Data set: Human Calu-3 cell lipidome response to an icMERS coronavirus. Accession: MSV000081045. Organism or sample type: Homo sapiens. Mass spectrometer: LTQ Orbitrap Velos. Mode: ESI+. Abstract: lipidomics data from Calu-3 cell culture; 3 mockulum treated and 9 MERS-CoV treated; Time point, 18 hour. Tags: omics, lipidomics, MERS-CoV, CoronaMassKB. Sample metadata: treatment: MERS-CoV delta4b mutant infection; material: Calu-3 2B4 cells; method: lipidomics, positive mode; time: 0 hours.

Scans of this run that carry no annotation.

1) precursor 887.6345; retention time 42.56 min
top: 463.2195 509.2033
mid: 164.9304 198.9734 373.2119 455.3127
low: 92.9248 94.1181 115.8568 171.0498 183.9935 220.9573 233.0129 327.2270 402.7903

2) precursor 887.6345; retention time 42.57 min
top: 455.3741
high: 813.5449
mid: 509.3441
low: 503.3107 545.3691 549.2819 577.3923 591.3751 605.7028 623.3723 688.9290 702.8517 762.9567 801.5911 814.5681 825.8610 827.7490 830.8903 856.6381 869.6386 870.7697

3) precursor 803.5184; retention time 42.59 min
top: 184.0733 339.2893
high: 385.2740
mid: 129.0544 155.0103 185.0774 269.2282 293.2263 311.2372 463.2141 662.4752
low: 93.0668 95.0854 109.1010 135.1168 199.1473 204.0400 227.1766 229.1633 265.2540 366.4387 367.2617 446.9540 465.2482 475.2774 478.6562 647.2229 661.4787

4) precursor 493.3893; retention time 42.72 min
top: 475.4806
mid: 391.3091 433.4875 434.7126 435.4636 447.6600 449.4155 451.7294 476.5110 482.4508
low: 163.0994 177.2156 299.0980 349.2509 352.3371 366.3510 387.6566 393.3355 408.0551 409.1813 411.4624 417.0785 419.4556 431.4732 437.3832 446.9866 463.4157 484.0022

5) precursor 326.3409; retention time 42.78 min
top: 308.3177
high: 250.9212 266.1571 309.2634
mid: 125.0515 127.1296 143.9491 179.1379 183.2095 202.0309 211.1939 221.2717 241.0944 249.2764 262.2374 267.1487 267.9625 272.2450 281.1735 282.2536 290.3596 291.2260 297.2515 298.3288 299.2245 318.1996
low: 165.1941 196.1927

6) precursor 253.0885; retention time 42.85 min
top: 235.1622
high: 59.0915 192.9544 195.0013 211.0558
mid: 111.0957 138.0251 139.0928 178.2152 196.1950 197.0237 207.1562 217.2107 236.1784
low: 109.0806 137.1490 140.9412 147.1565 151.1271 157.1248 165.0484 168.9780 177.1806 179.1595 181.1831 182.0326 193.9666 225.0797

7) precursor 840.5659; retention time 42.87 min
top: 463.1917 485.3517 655.6440 822.7087
high: 511.3221 641.7110 739.5130 755.6163 766.4358 781.7335 782.6655 823.5758
mid: 207.9705 437.3704 487.3432 503.3092 538.5482 567.4957 633.8119 710.7678 742.5911 752.6528 753.7391 767.5861 779.6743 780.8057 802.6177 806.8017

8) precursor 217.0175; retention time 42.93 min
top: 157.0672
high: 155.0261 173.0005 199.0673
mid: 114.0574 115.0361 158.0113 175.0631 175.9707 189.1470 198.0531
low: 134.9288 144.0755 156.0677 159.1085 161.0599 174.1282 181.0921 188.1832

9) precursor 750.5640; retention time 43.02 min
top: 496.3658
high: 183.9639 478.3315
mid: 364.3095 390.3818 609.6689 732.6102
low: 308.3495 317.1938 365.3000 384.0312 387.3330 392.4480 495.4137 538.3480 619.6481 652.6965 674.4912 690.5782 691.5861 692.4876 706.7511 707.5633 715.0768 728.7451 733.4339

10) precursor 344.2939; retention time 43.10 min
top: 254.2808 327.2498
high: 326.2421 329.3954
mid: 106.1004 154.1441 244.1750 259.0882 276.8556 285.3405 308.2598 309.2482 311.3688 330.3688 335.8235
low: 121.1257 199.9123 210.2090 223.1484 227.2833 232.1581 234.2695 263.3231 270.3273 278.3131 282.2047 313.3872 314.1665

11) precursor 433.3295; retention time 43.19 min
top: 127.0255 141.0517 275.1469 289.1381
high: 85.0513 148.9591 293.1508 307.1961
mid: 99.0318 415.3921
low: 83.0460 167.0616 195.0362 239.2408 287.9161 320.9645 322.9381 414.4314 416.3961

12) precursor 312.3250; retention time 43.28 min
top: 312.3260
low: 253.8904

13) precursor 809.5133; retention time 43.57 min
top: 184.0733
mid: 185.0769
low: 146.9815 247.2679 253.7619 274.3063 287.2148 329.2221 330.1863 353.1767 358.2003 401.0304 432.8547 469.1570 557.6243

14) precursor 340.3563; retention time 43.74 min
top: 323.2656
high: 267.2184 281.2389
mid: 74.0351 95.1266 109.1279 123.0968 155.1543 205.1189 209.2082 225.1974 232.2421 235.2702 279.2592 282.2176 283.2596 285.2525 299.1853 324.2509 324.9420
low: 110.9431 122.1045 185.0038 203.1147 215.1018 253.1138 289.2946 300.1207

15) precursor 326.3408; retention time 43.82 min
top: 309.3298
high: 250.9709
mid: 83.0318 98.9673 121.0585 123.0550 124.9765 132.9472 174.9911 179.0943 180.1231 183.1343 198.2071 205.1705 220.1356 227.1867 241.1701 242.2406 256.3078 266.1055 267.2267 268.1747 273.1180 284.1325 290.2527 291.1785 297.2376 307.2794

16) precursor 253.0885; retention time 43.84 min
top: 59.0805 195.0348 210.8768 235.2780
high: 192.9959 196.1199
mid: 137.1613 141.1033 149.1516 151.0863 168.1622 169.0284 175.1318 178.1813 197.2375 221.1788 236.2346
low: 109.0927 121.1316 122.9255 139.0617 147.0128 161.2088 167.1321 177.1618 181.1754 189.2423 209.2012

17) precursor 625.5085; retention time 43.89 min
top: 607.6062
high: 297.1638 313.3095 314.3774 315.2621 339.3303 567.6087 608.5913
mid: 144.9202 157.0581 168.1833 173.0851 221.0914 239.2011 253.2567 295.2168 337.3407 341.4038 358.1543 479.5426 501.6891 523.5457 527.4684 551.6192 565.3857 566.4830 569.4457 589.6868

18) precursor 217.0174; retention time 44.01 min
top: 157.0352 199.1858
high: 155.0571 173.1416
mid: 115.0692 158.0885 159.0663 163.0742 171.8468 175.0100 176.0841
low: 111.0079 121.1081 129.0394 138.0972 142.1828 147.1005 153.9547 161.1500 174.1530 177.1493 194.0602

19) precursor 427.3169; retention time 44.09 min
top: 409.4624
high: 269.1768
mid: 111.0700 128.9529 185.1037 217.0823 287.2331 315.2827 367.2616 369.3061 381.4047 391.4115 408.4929 410.3210
low: 203.1332 213.1603 235.1878 240.1965 259.1920 285.3173 295.1527 297.2363 301.2816 311.2452 353.2439 371.3948 380.3985 385.3466

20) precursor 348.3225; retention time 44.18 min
top: 330.2313
high: 331.3074
mid: 96.0140 160.9892 197.1230 213.1039 225.1890 229.1246 230.2184 249.2984 262.9242 288.2994 289.1229 302.2791 320.1777 329.3480 338.1654 339.6905
low: 100.0429 228.0982 234.2564 238.2857 265.1627 267.1581 275.2262 306.2037 316.0985 321.2612

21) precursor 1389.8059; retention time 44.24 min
top: 1371.9801
high: 860.5663 1375.0001
mid: 511.3829 512.3965 518.5803 528.2036 569.2700 639.3549 697.5953 733.5270 746.6095 861.3612 867.6958 974.1609 1040.6716 1089.6429 1157.5934 1228.0261 1246.3932 1247.4708 1271.8590 1292.1277 1330.1423 1370.7401
low: 822.5630 1070.5597 1106.6923

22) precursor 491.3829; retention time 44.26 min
top: 473.4912
high: 154.9485 431.5082
mid: 391.4572 417.4472 433.5057 445.4299 446.5062 447.5379 455.2196 474.5408
low: 109.0372 123.1424 177.1573 293.3643 321.3797 333.3676 341.3061 346.0284 377.4530 385.4073 387.3832 392.4409 395.4019 437.4850 449.5048 461.5506 463.4465

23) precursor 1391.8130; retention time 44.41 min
top: 1005.9659 1360.6013 1374.1616
high: 630.6370 903.6251 934.8490 963.5228 1083.7909 1332.3226 1370.6313
mid: 288.1036 512.2917 640.9130 760.6113 774.0585 799.3600 812.9425 900.6451 944.7261 1000.9191 1008.9070 1040.7734 1067.8918 1105.6313 1220.9686 1246.1356 1303.4891 1329.9486

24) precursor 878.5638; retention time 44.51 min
top: 287.0177
high: 860.6567
mid: 305.0668 477.4402 577.7065 579.8473 597.3925 605.6692 615.6951 693.9464 695.6797 750.7740 794.8702 818.8658 819.9117 820.7029 834.9149 835.8696 861.8226
low: 287.8540 536.7224 578.5471 691.8044 726.7568 736.7426 757.5029 791.7631 870.6801

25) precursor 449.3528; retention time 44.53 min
top: 141.0533 308.2404 309.2299
high: 85.0275 142.1104 290.2816 291.3028 307.2259
mid: 99.1140 100.0454 123.0314 143.0772 148.9697 149.9892 151.0705 167.1042 168.0652 169.1005 289.0957 387.4755 430.3732 432.4168
low: 83.1014 109.0067 165.1591 179.2178 388.7818 440.3285

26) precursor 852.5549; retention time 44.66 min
top: 183.9743
high: 765.5140 834.6816
mid: 406.4408 568.4706 653.6776 667.6494 754.7532 766.5266 792.9884 800.7065 816.6995 818.8243
low: 287.0603 437.4039 469.4153 539.2992 595.2807 651.6696 665.5594 707.6116 711.7272 714.7267 756.1312 767.6274 793.7937 818.1310 835.7531

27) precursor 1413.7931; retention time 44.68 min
top: 1266.7366 1413.7928
high: 1267.7365
mid: 388.1213 550.1737 551.1780 552.1882 696.2316 697.2351 738.5491 739.5520 885.6087 900.6016 901.6036 902.6086 1250.7435 1265.7384
low: 389.1249 406.1314 534.1789 535.1827 553.1935 698.2373 884.6071 886.6125 1047.6638 1104.6859 1251.7460

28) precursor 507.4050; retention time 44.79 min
top: 447.4356 471.3342 488.9841 490.4695
high: 243.0979 253.2101 328.3930 375.3799 409.4607 449.4904 461.7154
mid: 99.1331 141.1079 183.1838 225.0904 237.2315 271.1406 315.2902 322.3380 357.2881 387.4397 407.3254 431.6876 451.4560 452.2733 464.0793 465.3263 477.3583

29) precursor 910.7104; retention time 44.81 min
top: 650.6152 892.7476
high: 700.6179 893.5582
mid: 368.3878 431.1719 464.4747 523.5468 575.6247 578.2109 622.7000 628.3032 651.5925 680.0173 707.4701 711.5899 725.7243 755.7158 766.5251 767.9255 823.6351 824.8871 826.5881 851.5165 852.7542 853.8915 866.7242 874.7192

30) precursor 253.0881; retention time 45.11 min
top: 194.9995 235.1717
high: 59.0600 192.9588 211.0539
mid: 168.8439 179.1233 189.0608 196.1348 207.2238 217.0575 236.1328
low: 83.1057 95.0949 123.0837 125.1624 137.1219 138.1151 149.0853 150.0407 151.0733 153.1870 165.1377 177.0133 178.1007 197.2200 210.0823 225.2263

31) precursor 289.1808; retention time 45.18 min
top: 106.0853 271.2911
high: 228.1437 270.2375
mid: 87.9880 89.0938 104.9437 107.0971 110.9464 114.0174 124.1038 147.0336 149.0242 154.0150 174.1678 191.2053 205.1586 224.0795 225.1876 229.0896 243.1849 246.1515 257.1462 262.2279 272.2643
low: 153.0262 219.1912 246.9833

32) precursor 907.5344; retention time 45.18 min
top: 283.0186
mid: 625.5182 647.5005
low: 95.0853 109.1009 119.0855 203.0525 265.0082 286.9903 339.2893 415.2215 665.5096 907.5251

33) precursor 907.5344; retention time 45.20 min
top: 647.5660
high: 282.9666
mid: 625.5953
low: 648.4078 665.6658

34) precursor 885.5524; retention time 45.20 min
top: 369.2787 625.5187
high: 313.2528 313.2719
mid: 95.0851 146.9817 184.0741 269.2281 283.0196 284.0236 285.0245 287.2364 295.2412 339.2893 343.2564 569.5030 722.5603 731.5501 736.1775
low: 151.1151 241.1936 449.1591 480.4948 517.4200 564.5803 671.0426 739.5563 745.5546

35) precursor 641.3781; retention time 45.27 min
top: 146.9818
high: 495.4409 517.4232
mid: 95.0855 211.2054
low: 210.9894 277.7310 311.0939 413.2032 465.4239 470.8540 476.1959 477.0919 484.5285 498.4994 556.0630 565.7386

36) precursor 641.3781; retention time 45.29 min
top: 517.4655
mid: 194.9839 495.5891 518.0733 623.6613 624.6595
low: 146.9658 283.2727 321.2962 336.0145 341.3428 453.3755 467.5094 469.4321 473.4716 481.5364 493.5354 509.4409 536.6476 563.6664 567.5756 581.4613 583.5922 585.5399 598.6240 605.5797 625.5051 630.0369

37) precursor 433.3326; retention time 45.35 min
top: 148.9576 275.0881 289.1317
high: 85.0663 127.0748 141.0628
mid: 99.0653 293.1778 307.2216 320.9512 322.9377 415.4068 416.3280
low: 83.0537 123.0337 167.0511 191.2325 208.9733 239.1289 273.2131 303.2520 319.2047 351.2056 373.3824

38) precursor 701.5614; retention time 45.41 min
top: 184.0063
mid: 184.9765 642.5156 643.5099 684.6553
low: 518.5053 641.4887 683.7032

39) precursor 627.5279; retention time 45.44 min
top: 339.3651 340.3681 341.3521
mid: 270.3287 315.2122 469.5208 569.5215 609.6913 610.6398
low: 145.0774 157.0490 161.0630 171.1976 172.1308 173.2063 185.1700 203.2046 204.2561 269.2686 271.2758 323.0315 369.4384 540.8297 553.5472 567.3039 583.7964 585.0187 608.8046

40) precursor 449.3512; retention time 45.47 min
top: 141.0273 142.0358 290.1588 291.1390
high: 99.0438 289.1723 308.1803 309.1809 431.4012
mid: 86.0788 100.1130 143.0917 148.9418 149.9946 150.9880 307.2298 389.1516 391.4543 430.4560
low: 83.0730 84.0482 109.1051 123.1175 287.7513 383.4628 407.4021 413.4210 432.4312

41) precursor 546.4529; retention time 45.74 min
top: 447.3250
high: 529.4186
mid: 527.5363 528.4517
low: 289.1984 307.1790 345.1532 365.4043 367.3764 403.2718 426.4928 434.3594 445.6861 451.0322 462.4466 485.1764 486.4115 510.9527 511.5869 514.5463

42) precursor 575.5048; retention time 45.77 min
top: 265.2132 313.2674
high: 237.1595 557.5622
mid: 121.0019 123.0489 135.0632 137.0577 149.0916 163.0338 165.1548 177.0878 219.2016 238.1697 239.2143 245.2425 247.2549 263.1681 293.2991 303.3302 311.3291 319.2705 321.2495 339.2488 501.4927 515.5773 517.5758 558.5100

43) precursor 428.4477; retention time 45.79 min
top: 352.4056
high: 356.3922 392.4675 410.4514
mid: 353.4012 411.4066
low: 102.0299 269.2729 270.1973 310.3338 318.9782 338.4095 341.0427 357.3934 370.3260 393.4371

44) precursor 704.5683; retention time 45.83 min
top: 184.0232
mid: 185.0206 185.9951 686.6633
low: 186.9771 644.5964

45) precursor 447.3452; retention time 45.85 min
top: 141.0940 289.1248
high: 85.0666 99.0598 307.1898
mid: 148.9658
low: 167.0151

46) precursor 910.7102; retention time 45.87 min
top: 648.7994 650.6852
high: 283.0009 649.7078
mid: 284.0085 284.9705 286.9634 394.0865 626.5676 627.6258 628.8590 648.0967 651.6685 667.5364 711.7831 804.8178 823.7320 826.5818 851.9839 892.9064 893.7664
low: 313.2648 356.2586 618.0309 807.7404 812.7739 825.7819 852.7154

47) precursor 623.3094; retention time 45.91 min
top: 267.2126 606.3178
high: 321.9781 605.5817
mid: 249.2515 565.5323 567.4594 604.6839
low: 137.0223 177.0287 193.0841 255.1794 284.3093 311.3708 313.2802 322.7996 339.3753 341.3470 479.5424 491.5219 507.0161 511.3891 561.5521 563.4119 581.7593 587.5365 588.5880 591.5620

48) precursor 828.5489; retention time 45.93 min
top: 184.0281
high: 741.6154
mid: 622.4357 629.7593 768.5615 785.6758 810.6678
low: 524.4197 526.4982 542.4471 544.5397 643.7159 645.5068 669.7106 687.6803 705.6547 743.7911 754.8797 765.6267 767.3223 769.7406 792.7462 793.8932 794.7847 811.6405

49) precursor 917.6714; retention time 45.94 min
top: 470.3312
high: 469.3283 471.3340
low: 104.0141 136.8585 144.0608 193.9901 231.9526 261.0908 330.1783 660.1012

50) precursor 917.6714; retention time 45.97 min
top: 470.4097
high: 469.3897 471.3952

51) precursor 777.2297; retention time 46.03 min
top: 184.0218
high: 504.2589 717.6295 742.2603 758.6742 759.6635
mid: 185.0218 281.1820 282.0303 297.0662 355.2475 356.2402 371.0981 372.1530 429.1442 430.2586 445.1655 446.1741 503.2698 520.3031 522.4800 578.6489 592.6519 593.5653 718.5778 733.6336 741.2947 760.6987
